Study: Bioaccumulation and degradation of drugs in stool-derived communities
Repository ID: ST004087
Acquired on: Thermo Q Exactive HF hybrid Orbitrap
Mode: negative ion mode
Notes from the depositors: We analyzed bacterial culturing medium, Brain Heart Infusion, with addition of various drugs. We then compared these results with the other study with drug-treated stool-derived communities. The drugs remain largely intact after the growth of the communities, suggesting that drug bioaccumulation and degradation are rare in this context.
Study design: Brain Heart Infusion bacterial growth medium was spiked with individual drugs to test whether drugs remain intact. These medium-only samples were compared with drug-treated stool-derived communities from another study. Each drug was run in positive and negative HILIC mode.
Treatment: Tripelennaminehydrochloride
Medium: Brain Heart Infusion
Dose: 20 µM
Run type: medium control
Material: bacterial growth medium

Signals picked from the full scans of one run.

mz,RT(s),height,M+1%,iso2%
413.024,103,1.6e5,-,-
173.925,103,1.5e5,-,-
217.013,103,1.5e5,-,-
131.045,103,1.3e5,-,-
322.104,103,8.1e5,17,-
263.071,103,5.6e5,-,-
509.220,103,3.7e5,-,-
141.018,103,3.6e5,-,-
305.042,103,3.0e5,-,-
370.100,103,3.0e5,-,-
349.127,103,2.8e5,-,-
292.083,103,2.6e5,-,-
331.022,103,1.8e5,-,-
269.114,103,1.8e5,-,-
310.997,103,1.8e5,-,-
281.026,103,1.7e5,-,-
200.092,103,1.6e5,-,-
235.082,103,1.5e5,-,-
78.274,103,1.4e5,-,-
363.029,103,1.3e5,-,-
476.179,103,7.5e5,-,-
201.088,103,6.7e5,-,-
567.196,103,6.3e5,32,-
383.132,103,4.4e5,-,-
488.179,103,3.8e5,-,-
335.111,103,3.7e5,-,-
490.194,103,3.3e5,-,-
113.007,103,2.7e5,-,-
190.017,103,1.8e5,-,-
324.157,103,1.6e5,-,-
330.139,103,1.6e5,-,-
286.141,103,1.5e5,-,-
305.023,103,1.4e5,-,-
169.098,104,5.2e5,-,-
273.146,104,3.1e5,-,-
413.168,104,2.5e5,-,-
358.198,104,2.3e5,-,-
244.130,104,1.9e5,-,-
441.200,104,1.7e5,-,-
138.019,104,1.5e5,-,-
198.088,104,1.5e6,7,-
191.049,104,9.4e5,-,-
61.987,104,7.6e5,-,-
167.082,104,5.4e5,-,-
399.152,104,5.2e5,-,-
136.991,104,5.1e5,-,-
471.184,104,3.8e5,-,-
300.157,104,3.5e5,-,-
408.116,104,3.4e5,-,-
317.978,104,3.3e5,-,-
127.050,104,2.4e5,-,-
247.039,104,2.3e5,-,-
233.154,104,2.2e5,-,-
313.650,104,2.1e5,-,-
116.542,104,1.9e5,-,-
107.035,104,1.5e5,-,-
595.285,104,1.4e5,-,-
541.172,105,1.1e6,30,-
188.002,105,1.1e6,-,-
78.025,105,9.2e5,-,-
148.043,105,8.8e5,-,-
78.023,105,8.7e5,-,-
155.082,105,8.4e5,-,-
329.135,105,8.4e5,-,-
512.157,105,7.9e5,20,-
366.014,105,6.7e5,-,-
458.146,105,6.3e5,-,-
298.997,105,5.5e5,-,-
526.227,105,4.3e5,-,-
139.050,105,4.0e5,-,-
411.152,105,4.0e5,-,-
540.176,105,3.6e5,-,-
474.094,105,3.6e5,-,-
200.069,105,3.5e5,-,-
201.033,105,2.8e5,-,-
141.019,105,2.8e5,-,-
421.135,105,2.8e5,-,-
299.125,105,2.6e5,-,-
263.104,105,2.6e5,-,-
204.981,105,2.5e5,-,-
310.551,105,2.4e5,-,-
425.143,105,2.1e5,-,-
364.066,105,2.0e5,-,-
373.123,105,1.7e5,-,-
116.544,105,1.7e5,-,-
132.029,105,1.6e5,-,-
352.047,105,1.4e5,-,-
295.042,105,1.4e5,-,-
78.275,105,1.4e5,-,-
220.065,105,1.3e5,-,-
249.055,105,1.4e6,-,-
281.088,105,1.3e6,11,-
321.109,105,8.6e5,-,-
354.105,105,3.8e5,-,-
267.060,105,3.0e5,-,-
404.088,105,1.6e5,-,-
519.185,105,1.4e5,-,-
304.063,105,1.4e6,11,-
291.099,105,9.6e5,-,-
411.225,105,5.2e5,-,-
350.051,105,4.2e5,-,-
252.088,105,1.8e5,-,-
341.085,105,1.8e5,-,-
174.022,105,1.7e5,-,-
617.229,105,1.6e5,-,-
279.060,105,1.5e5,-,-
313.032,105,1.3e5,-,-
303.070,106,5.1e5,-,-
358.145,106,3.7e5,-,-
412.020,106,2.8e5,-,-
187.018,106,2.3e5,-,-
368.183,106,2.2e5,-,-
290.034,106,2.0e5,-,-
190.072,106,2.0e5,-,-
349.075,106,1.8e5,-,-
192.033,106,1.5e5,-,-
167.001,106,1.5e5,-,-
385.173,106,1.5e5,-,-
367.151,106,1.3e5,-,-
75.008,106,7.5e5,-,-
428.142,106,3.4e5,-,-
146.045,106,2.2e5,-,-
202.018,106,1.8e5,-,-
362.092,107,3.9e5,-,-
336.120,107,2.6e5,-,-
405.115,107,1.7e5,-,-
198.077,107,1.3e5,-,-
290.115,107,6.1e5,17,-
356.121,107,4.6e5,18,-
348.178,107,3.7e5,19,-
360.178,107,1.8e5,-,-
453.211,107,1.4e5,-,-
378.124,107,1.4e5,-,-
113.035,108,1.1e6,-,-
328.188,108,7.8e5,20,-
102.948,108,2.4e5,-,-
319.078,108,6.1e5,16,-
162.042,108,4.2e5,-,-
338.110,108,1.7e5,-,-
318.044,108,1.4e5,-,-
362.194,108,1.4e5,-,-
128.959,108,1.4e5,-,-
404.182,108,1.3e5,44,-
146.938,108,1.3e6,-,-
186.113,108,8.9e5,12,-
165.078,108,6.6e5,8,-
250.057,108,3.0e5,-,-
204.051,108,2.3e5,-,-
309.101,108,2.0e5,-,-
114.019,108,1.9e5,-,-
116.071,109,8.0e5,-,-
241.083,109,4.8e5,-,-
294.028,109,2.4e5,-,-
350.143,109,2.1e5,-,-
282.156,109,1.9e5,-,-
262.091,109,1.5e5,-,-
211.083,109,1.5e5,-,-
311.098,109,1.3e5,-,-
224.114,109,6.7e5,9,-
280.068,109,2.2e5,-,-
254.125,109,2.0e5,-,-
312.167,109,1.9e5,-,-
424.209,109,1.3e5,-,-
143.045,110,1.0e6,7,-
245.078,110,4.3e5,15,-
212.104,110,1.3e5,-,-
169.061,110,1.6e5,-,-
425.241,111,9.6e5,23,-
184.061,111,6.4e5,10,-
313.114,111,3.8e5,-,-
174.933,111,2.6e5,-,-
197.056,111,1.7e5,-,-
298.055,111,1.4e5,-,-
162.048,111,7.4e5,16,-
99.044,111,3.9e5,-,-
261.088,111,2.4e5,-,-
494.201,111,1.4e5,-,-
270.146,111,1.3e5,-,-
215.049,111,3.5e5,-,-
161.006,111,1.8e5,-,-
745.358,112,7.2e5,42,-
255.072,112,5.7e5,11,-
275.039,112,3.2e5,-,-
161.081,112,1.9e5,-,-
485.262,112,1.7e5,25,-
154.062,112,1.6e5,-,-
467.252,112,1.4e5,-,-
101.004,112,1.4e5,-,-
200.056,112,3.5e5,-,-
209.104,112,2.3e5,-,-
161.041,112,1.7e5,-,-
263.058,112,1.3e5,-,-
229.119,113,4.8e5,11,26
191.001,113,1.1e6,-,-
209.048,113,4.7e5,-,-
352.151,113,1.6e5,-,-
356.256,114,1.3e6,23,-
231.044,114,1.1e6,-,-
164.057,114,7.8e5,-,-
389.097,114,6.7e5,18,-
